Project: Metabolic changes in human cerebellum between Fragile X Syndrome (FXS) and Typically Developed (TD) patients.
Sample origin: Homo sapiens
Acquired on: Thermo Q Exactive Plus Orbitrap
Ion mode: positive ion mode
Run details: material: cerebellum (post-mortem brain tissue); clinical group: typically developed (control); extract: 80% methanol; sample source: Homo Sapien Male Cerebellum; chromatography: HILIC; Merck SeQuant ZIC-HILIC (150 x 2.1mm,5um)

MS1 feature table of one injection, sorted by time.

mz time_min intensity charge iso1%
107.061 4.18 2.1e4 - -
760.219 4.18 1.9e4 - -
296.135 4.20 2.7e5 1 14
124.087 4.20 4.9e4 - -
273.059 4.20 4.4e4 - -
297.058 4.20 2.7e4 - -
289.139 4.23 2.4e5 - -
169.097 4.23 1.0e5 - -
178.053 4.23 6.3e4 - -
753.517 4.23 3.4e4 - -
275.124 4.23 3.3e4 - -
183.186 4.23 3.1e4 - -
240.142 4.23 3.0e4 - -
182.009 4.23 3.0e4 - -
257.091 4.23 2.8e4 - -
162.907 4.23 2.7e4 - -
171.142 4.23 2.4e4 - -
316.175 4.23 2.2e4 - -
201.976 4.23 2.1e4 - -
81.070 4.23 1.8e4 - -
258.110 4.25 1.2e5 - -
187.108 4.25 9.0e4 - -
302.171 4.25 7.6e4 - -
176.038 4.25 4.8e4 - -
513.219 4.25 4.0e4 - -
378.187 4.25 3.6e4 - -
328.295 4.25 3.3e4 - -
290.269 4.25 2.7e4 - -
122.097 4.25 2.5e4 - -
214.180 4.25 2.2e4 - -
297.242 4.25 2.1e4 - -
294.206 4.25 1.9e4 - -
143.154 4.28 2.2e5 - -
240.086 4.28 6.2e4 - -
295.069 4.28 2.9e4 - -
129.066 4.28 2.8e4 - -
184.133 4.28 2.7e4 - -
666.468 4.28 2.4e4 - -
168.123 4.28 2.1e4 - -
200.139 4.28 2.0e4 - -
